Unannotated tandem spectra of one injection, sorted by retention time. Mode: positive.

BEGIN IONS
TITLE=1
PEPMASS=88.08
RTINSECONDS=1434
54.9287 3
60.0553 2
67.0122 2
70.0651 100
71.0491 16
END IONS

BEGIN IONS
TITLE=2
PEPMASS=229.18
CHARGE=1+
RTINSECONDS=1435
50.8987 5
82.8797 5
89.0568 5
97.1177 5
100.1122 7
101.1156 6
113.1101 5
114.1223 5
120.0237 32
144.1278 6
205.2191 5
207.8601 5
209.1649 22
211.1716 100
227.1710 6
END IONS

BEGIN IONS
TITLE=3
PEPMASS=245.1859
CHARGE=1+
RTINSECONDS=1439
100.1121 16
117.1386 7
147.0425 2
199.9616 5
209.1649 100
210.1490 7
227.1755 58
228.1594 4
END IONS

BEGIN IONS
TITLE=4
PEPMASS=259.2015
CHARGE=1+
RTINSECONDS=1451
100.1121 18
117.1386 5
209.1648 100
210.1489 14
227.1755 52
241.1548 4
242.1387 6
242.1750 5
END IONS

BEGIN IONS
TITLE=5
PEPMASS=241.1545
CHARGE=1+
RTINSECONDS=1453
96.0807 2
100.1120 4
113.1072 3
114.0914 10
120.0235 2
128.0706 2
143.1179 9
171.1493 2
194.9581 2
197.1647 3
205.1335 8
213.1598 3
222.9595 5
222.9930 7
223.1441 100
223.1796 3
223.9770 4
224.1282 29
END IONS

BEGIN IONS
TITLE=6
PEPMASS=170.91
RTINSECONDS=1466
66.0863 15
66.8948 14
89.0708 21
109.1300 15
119.0088 16
120.0236 100
133.1358 15
136.1363 17
152.1779 17
152.9036 60
153.0908 26
167.0730 16
END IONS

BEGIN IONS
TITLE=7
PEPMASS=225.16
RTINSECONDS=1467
81.0698 2
96.0809 2
98.0964 70
100.1122 3
105.0334 3
117.1386 3
120.0235 6
143.1180 13
147.0441 4
178.1227 4
180.1384 2
196.1332 24
198.1489 6
207.1492 100
208.1332 39
END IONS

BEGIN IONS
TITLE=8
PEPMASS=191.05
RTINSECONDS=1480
98.9767 6
116.9872 48
119.0028 19
120.0236 10
126.9717 6
129.9586 99
136.0059 3
144.9822 100
145.9899 71
146.9977 14
147.9698 3
162.9560 5
162.9926 10
164.0005 6
173.0971 4
175.0489 9
175.9207 4
175.9641 21
END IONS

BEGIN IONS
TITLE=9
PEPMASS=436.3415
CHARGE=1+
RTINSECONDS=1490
120.0235 22
143.8928 6
161.8784 6
182.9641 5
277.1021 6
322.9162 17
323.9225 8
324.9139 20
334.0788 6
337.9727 13
339.3761 5
355.8358 8
375.8369 11
391.2843 100
417.7890 12
427.3721 7
END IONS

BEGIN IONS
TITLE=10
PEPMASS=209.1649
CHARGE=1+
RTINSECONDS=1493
82.0651 3
83.0855 6
84.0807 4
96.0808 5
98.0964 3
100.1121 97
110.0601 12
122.0601 3
127.0867 66
139.0866 100
166.1590 2
192.1384 9
209.1651 11
END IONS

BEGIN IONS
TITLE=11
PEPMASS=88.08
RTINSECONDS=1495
70.0651 100
71.0490 22
76.9541 3
END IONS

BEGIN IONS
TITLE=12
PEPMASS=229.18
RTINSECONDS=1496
58.9672 5
58.9788 5
100.1121 9
106.1396 5
114.9322 5
120.0236 39
137.9841 6
143.8748 6
167.9541 5
205.1562 6
207.7598 6
209.1649 33
211.1715 100
END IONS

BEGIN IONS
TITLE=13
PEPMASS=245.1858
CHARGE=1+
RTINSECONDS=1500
100.1121 16
117.1387 7
120.0236 2
147.0426 3
199.9617 6
209.1649 100
210.1489 7
210.1680 2
227.1755 60
228.1594 3
END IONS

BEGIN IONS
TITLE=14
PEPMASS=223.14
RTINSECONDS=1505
88.0889 2
96.0807 100
98.0599 6
114.1276 3
120.0236 12
126.0917 3
126.1677 2
154.0861 7
158.8224 2
178.8375 2
181.1332 3
195.1493 16
204.9509 6
205.1335 94
206.1174 7
206.1362 3
207.0321 8
207.9359 5
END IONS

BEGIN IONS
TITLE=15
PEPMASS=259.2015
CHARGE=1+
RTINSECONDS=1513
100.1121 19
114.0914 3
117.1386 5
209.1649 100
210.1489 15
227.1755 55
241.1548 11
242.1387 12
242.1750 5
END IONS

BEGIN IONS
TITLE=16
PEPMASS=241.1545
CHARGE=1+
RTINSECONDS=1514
96.0807 3
100.1120 4
113.1074 3
114.0914 11
114.1276 2
120.0237 2
128.0707 3
143.1179 8
197.1648 3
205.1336 9
213.1600 2
222.9592 3
222.9928 6
223.1441 100
223.1804 23
223.9771 3
224.1282 29
END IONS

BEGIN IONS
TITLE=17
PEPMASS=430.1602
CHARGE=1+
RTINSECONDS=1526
120.0237 16
208.9531 19
210.9506 6
233.8367 4
281.0264 5
318.9221 49
319.9261 8
320.9193 100
331.7954 5
342.0166 10
343.3076 18
344.3108 5
367.1963 22
384.7671 8
385.1033 36
385.2082 10
411.3329 11
413.0781 9
END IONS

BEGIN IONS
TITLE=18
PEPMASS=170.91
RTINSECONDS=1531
58.9796 10
61.9009 14
99.9992 13
120.0237 100
120.0854 13
134.9631 15
140.1476 13
152.9036 58
153.0912 30
END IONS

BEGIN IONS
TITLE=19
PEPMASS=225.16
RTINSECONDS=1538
81.0698 3
98.0964 60
100.1120 3
105.0335 3
117.1387 2
120.0235 2
143.1179 15
178.1228 5
183.1495 2
196.1333 20
197.1650 2
198.1487 5
207.1493 100
208.1332 34
END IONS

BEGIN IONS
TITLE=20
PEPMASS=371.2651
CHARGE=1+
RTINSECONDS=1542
209.1648 3
227.1755 5
244.2020 10
255.1703 4
336.2280 7
337.2122 25
343.3067 3
353.2549 6
354.2386 100
355.0695 4
END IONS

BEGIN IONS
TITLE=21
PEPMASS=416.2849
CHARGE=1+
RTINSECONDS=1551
318.8960 11
336.9066 9
371.2278 14
372.2310 100
END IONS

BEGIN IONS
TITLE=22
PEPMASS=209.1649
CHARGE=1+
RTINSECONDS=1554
82.0651 3
83.0855 5
84.0807 4
96.0808 6
98.0965 3
100.1121 96
110.0601 12
122.0602 3
127.0867 65
139.0867 100
192.1385 10
209.1650 35
END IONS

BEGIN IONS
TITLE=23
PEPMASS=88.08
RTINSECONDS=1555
61.8902 2
70.0651 100
71.0490 18
74.0997 2
END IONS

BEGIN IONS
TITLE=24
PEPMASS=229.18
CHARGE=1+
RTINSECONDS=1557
53.9601 4
57.0666 5
71.8909 6
73.8986 4
106.9119 4
116.0355 4
119.1548 5
120.0236 29
123.9428 4
132.9374 4
145.1385 5
162.8618 5
163.9365 4
167.0629 6
175.8801 4
193.9542 5
209.1648 29
211.1716 100
END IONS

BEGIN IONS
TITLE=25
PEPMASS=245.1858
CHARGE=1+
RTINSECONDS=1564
100.1121 14
117.1386 6
147.0428 2
199.9617 4
209.1649 100
210.1489 8
227.1755 59
228.1228 2
228.1595 4
228.1798 2
END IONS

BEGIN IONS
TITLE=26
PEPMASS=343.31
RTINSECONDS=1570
100.1121 3
120.0236 6
209.1649 100
210.1486 2
210.1679 3
227.1754 44
245.8780 2
297.9535 11
298.1940 7
324.2642 3
325.2679 3
325.2960 15
326.2803 14
END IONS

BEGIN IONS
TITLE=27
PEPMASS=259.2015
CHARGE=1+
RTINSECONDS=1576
100.1121 18
114.0914 4
117.1386 5
209.1648 100
210.1489 14
214.1438 2
223.1441 3
227.1755 55
241.1548 10
242.1387 13
242.1751 5
END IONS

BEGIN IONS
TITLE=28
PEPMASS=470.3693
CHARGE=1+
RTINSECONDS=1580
209.1649 18
210.1490 11
226.1914 5
227.1754 7
244.2021 20
336.2281 15
337.2122 17
343.3067 29
354.2387 9
417.3223 2
435.3332 35
452.3596 33
453.3438 100
END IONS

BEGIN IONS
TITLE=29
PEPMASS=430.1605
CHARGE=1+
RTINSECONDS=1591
120.0238 10
190.0755 3
207.9315 3
208.9531 23
210.9506 10
318.9221 53
319.9261 13
320.9193 100
341.0186 7
342.0186 27
343.3079 8
360.0292 14
367.1964 10
385.1032 41
385.2068 41
411.3339 6
413.0756 6
422.0288 3
END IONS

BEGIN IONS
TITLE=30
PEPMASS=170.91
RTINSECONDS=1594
52.9091 17
58.0041 13
60.9180 13
63.9976 14
64.0140 12
105.9729 13
120.0236 100
127.0714 14
144.0765 15
149.9490 14
152.9039 30
END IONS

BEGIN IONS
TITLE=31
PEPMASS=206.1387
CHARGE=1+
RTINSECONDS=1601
52.9482 5
85.9266 5
109.0599 5
120.0235 38
126.1202 6
156.0612 6
160.9904 8
164.1456 7
165.9118 35
172.1570 100
173.1601 13
188.0662 8
189.0167 6
190.1233 8
196.9201 12
198.1762 8
END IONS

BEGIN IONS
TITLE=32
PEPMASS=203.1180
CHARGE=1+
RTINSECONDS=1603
59.9498 6
87.0052 5
91.9137 5
120.0235 31
136.0057 7
139.8951 5
147.0681 13
159.0597 100
162.0913 79
167.2030 6
169.0745 5
171.0234 9
174.1959 5
176.0500 7
177.0703 96
185.0390 31
189.0335 15
203.1179 14
END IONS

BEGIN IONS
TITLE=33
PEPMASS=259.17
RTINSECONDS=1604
100.1121 18
117.1386 4
209.1649 100
210.1489 14
227.1755 55
241.1546 9
242.1388 11
242.1750 5
END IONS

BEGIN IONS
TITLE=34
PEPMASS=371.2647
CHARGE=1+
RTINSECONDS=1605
227.1755 3
244.2021 11
255.1704 2
336.2282 7
337.2122 25
353.2072 2
353.2550 5
354.2094 3
354.2387 100
355.0702 2
END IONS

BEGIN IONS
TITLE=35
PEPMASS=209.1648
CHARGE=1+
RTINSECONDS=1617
82.0651 3
83.0855 5
84.0807 5
96.0808 6
98.0965 3
100.1121 97
110.0601 13
122.0601 3
127.0867 63
139.0866 100
192.1384 10
209.1649 11
END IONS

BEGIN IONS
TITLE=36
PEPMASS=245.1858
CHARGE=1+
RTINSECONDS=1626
100.1120 16
117.1387 7
147.0428 2
199.9616 4
209.1649 100
210.1488 8
210.1680 4
227.1755 58
228.1595 3
228.1797 2
END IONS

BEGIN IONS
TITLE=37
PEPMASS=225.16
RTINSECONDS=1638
98.0964 64
100.1119 4
105.0335 6
115.1230 3
117.1384 2
120.0237 5
128.0709 2
143.1180 13
147.0440 6
178.1225 3
196.1333 22
197.1648 3
198.1491 5
207.1492 100
208.1332 37
END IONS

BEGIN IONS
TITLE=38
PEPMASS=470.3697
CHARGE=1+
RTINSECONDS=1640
209.1649 21
210.1489 14
226.1914 7
227.1755 6
244.2020 21
326.2802 2
336.2281 19
337.2122 18
343.3067 33
354.2387 10
417.3225 4
435.3331 38
452.3597 35
453.3435 100
END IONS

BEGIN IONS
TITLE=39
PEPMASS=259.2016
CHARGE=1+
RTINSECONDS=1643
100.1121 20
114.0914 2
117.1386 4
209.1649 100
210.1489 14
227.1755 55
241.1548 8
242.1387 11
242.1750 5
END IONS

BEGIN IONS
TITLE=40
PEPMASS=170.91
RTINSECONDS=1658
64.0555 16
70.0957 13
72.0412 14
79.8933 16
102.8866 16
104.9537 16
119.0090 18
120.0237 100
121.0501 15
152.9032 54
153.0910 39
157.1862 15
169.1580 15
END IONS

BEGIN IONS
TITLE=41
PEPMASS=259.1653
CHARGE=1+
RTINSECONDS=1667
100.1121 20
117.1386 5
209.1649 100
210.1489 14
227.1755 54
241.1548 8
242.1387 10
242.1535 4
242.1751 5
END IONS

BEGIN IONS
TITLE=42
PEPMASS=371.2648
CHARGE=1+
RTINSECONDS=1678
209.1649 2
227.1755 4
244.2020 10
255.1703 2
336.2281 7
337.2122 25
353.2550 6
354.2387 100
END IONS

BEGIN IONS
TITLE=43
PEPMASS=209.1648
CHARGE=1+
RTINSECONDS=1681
82.0651 4
83.0855 6
84.0808 5
96.0808 6
98.0964 3
100.1121 100
110.0601 12
122.0601 3
127.0867 64
139.0866 100
166.1592 2
192.1384 10
209.1650 21
END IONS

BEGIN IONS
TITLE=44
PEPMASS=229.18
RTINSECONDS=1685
54.9804 5
66.0404 5
73.0919 6
74.0097 5
76.9746 5
98.9160 6
106.0347 5
120.0236 36
151.0386 12
162.9438 5
172.0752 6
184.8731 5
206.7553 6
208.1244 8
209.1647 27
211.1717 100
212.2014 6
214.0795 7
END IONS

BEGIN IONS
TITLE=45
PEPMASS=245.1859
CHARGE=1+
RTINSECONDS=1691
100.1121 15
117.1386 7
147.0428 3
199.9618 6
209.1649 100
210.1488 7
210.1683 3
227.1755 57
228.1230 2
228.1593 4
228.1800 2
END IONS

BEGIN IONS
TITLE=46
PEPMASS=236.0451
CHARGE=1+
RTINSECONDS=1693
62.0051 5
70.0737 5
71.0320 5
75.0438 5
87.9400 5
89.9728 6
96.9026 5
97.0144 5
99.9746 5
102.8511 5
112.9694 4
120.0234 22
179.1969 6
185.1356 6
190.9868 8
193.0070 5
227.1755 100
END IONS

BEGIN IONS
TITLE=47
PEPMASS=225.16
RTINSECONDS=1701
81.0699 3
96.0807 3
98.0964 59
100.1120 4
105.0335 8
117.1388 3
120.0237 11
126.0913 2
143.1179 11
147.0442 8
193.9303 2
196.1333 19
197.1649 4
198.1490 5
207.1492 100
208.1331 39
END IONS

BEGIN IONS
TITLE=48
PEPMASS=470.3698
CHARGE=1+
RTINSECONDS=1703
209.1650 19
210.1490 12
226.1914 6
227.1756 6
244.2021 20
336.2281 18
337.2122 18
343.3068 30
354.2387 10
417.3224 3
435.3332 36
451.3279 2
452.3596 34
453.3437 100
END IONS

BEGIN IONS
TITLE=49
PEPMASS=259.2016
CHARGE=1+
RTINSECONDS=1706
100.1120 20
114.0913 2
117.1386 4
209.1649 100
210.1489 13
227.1755 54
241.1546 9
242.1387 12
242.1751 5
END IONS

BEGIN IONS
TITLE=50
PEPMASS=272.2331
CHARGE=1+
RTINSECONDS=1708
114.0914 8
114.1276 6
120.0236 6
223.1811 4
228.1231 3
241.1547 88
255.1332 6
255.1703 100
255.9125 3
256.0204 2
256.1182 2
256.1544 18
256.1739 12
END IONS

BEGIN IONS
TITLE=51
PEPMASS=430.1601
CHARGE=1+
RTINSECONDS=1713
120.0237 3
208.9530 4
279.1437 4
318.9224 13
319.9252 6
320.9193 15
342.0183 6
343.3067 4
367.0922 2
367.1957 11
368.0770 15
385.1031 100
385.2068 60
411.2959 2
411.3332 2
412.2779 2
413.0778 2
END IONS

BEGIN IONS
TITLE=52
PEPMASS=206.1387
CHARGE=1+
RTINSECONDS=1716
113.8908 4
120.0237 17
145.8396 4
153.9746 4
160.9895 8
164.1461 6
165.9117 16
172.1570 100
173.1604 7
179.1258 5
183.9221 6
185.2021 4
188.9061 5
189.1634 4
190.1228 4
196.9196 10
198.1768 7
199.0569 5
END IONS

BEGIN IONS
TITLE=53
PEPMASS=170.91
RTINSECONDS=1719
76.0192 17
81.0019 16
90.8816 17
92.1208 15
93.0868 16
94.8707 15
95.9071 16
99.9581 20
115.9538 19
117.9435 16
119.9741 23
120.0237 100
125.1311 18
137.9691 19
140.8168 19
152.9037 27
153.0916 31
END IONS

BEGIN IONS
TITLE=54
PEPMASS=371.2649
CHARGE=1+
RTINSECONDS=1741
227.1755 4
244.2021 11
336.2281 7
337.2122 26
353.2550 6
354.2387 100
355.0699 3
END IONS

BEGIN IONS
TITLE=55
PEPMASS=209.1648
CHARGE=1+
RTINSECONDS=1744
82.0651 4
83.0855 6
84.0807 5
96.0808 6
98.0964 4
100.1120 100
110.0601 12
122.0601 3
127.0866 65
139.0866 100
192.1384 10
209.1649 16
END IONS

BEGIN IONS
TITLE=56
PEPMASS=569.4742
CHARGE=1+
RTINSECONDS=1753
209.1656 23
210.1495 5
210.1688 3
226.1922 7
227.1760 3
326.2814 3
336.2291 15
337.2327 4
343.3078 100
344.3114 27
417.3233 3
435.3345 42
436.3379 16
453.3451 79
454.3482 32
551.4661 44
552.4714 23
553.4526 3
END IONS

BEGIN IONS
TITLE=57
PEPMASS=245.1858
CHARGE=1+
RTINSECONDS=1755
100.1121 18
117.1386 7
147.0427 3
199.9617 5
209.1649 100
210.1489 8
210.1681 3
227.1755 60
228.1228 2
228.1595 4
228.1799 2
END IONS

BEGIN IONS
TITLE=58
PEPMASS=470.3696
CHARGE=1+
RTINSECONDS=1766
209.1650 21
210.1490 12
226.1439 3
226.1914 5
227.1755 8
243.1704 3
244.2021 20
326.2805 2
336.2282 17
337.2123 17
343.3068 30
353.2071 3
354.2388 10
417.3226 3
435.3332 36
451.3280 5
452.3596 34
453.3437 100
END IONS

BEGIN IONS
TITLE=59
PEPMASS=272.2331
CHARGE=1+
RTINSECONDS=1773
114.1278 7
120.0236 5
201.9731 2
210.1491 2
223.1801 5
228.1232 3
241.1548 19
241.1914 4
255.1324 5
255.1704 100
256.0205 2
256.1186 3
256.1542 14
256.1738 12
END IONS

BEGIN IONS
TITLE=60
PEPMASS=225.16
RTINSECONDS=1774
98.0964 54
100.1122 2
105.0335 8
117.1386 3
120.0236 6
128.0702 2
143.1178 10
147.0441 11
178.1221 3
183.1492 2
196.1332 22
197.1649 3
198.1487 5
207.1492 100
208.1332 33
END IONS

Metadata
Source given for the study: environmental samples
Instrument: LTQ Orbitrap Velos Pro
Study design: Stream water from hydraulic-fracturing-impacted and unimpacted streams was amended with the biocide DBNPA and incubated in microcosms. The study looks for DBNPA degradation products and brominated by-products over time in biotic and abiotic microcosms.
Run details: material: stream water; microcosm type: biotic; time: day 0; treatment: DBNPA biocide; health: hydraulic fracturing impacted; setting: Laurel stream
Project: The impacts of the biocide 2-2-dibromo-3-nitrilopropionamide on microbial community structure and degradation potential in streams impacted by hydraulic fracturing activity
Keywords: DBNPA, small molecule, bromine, stream water, fracking, metabolite
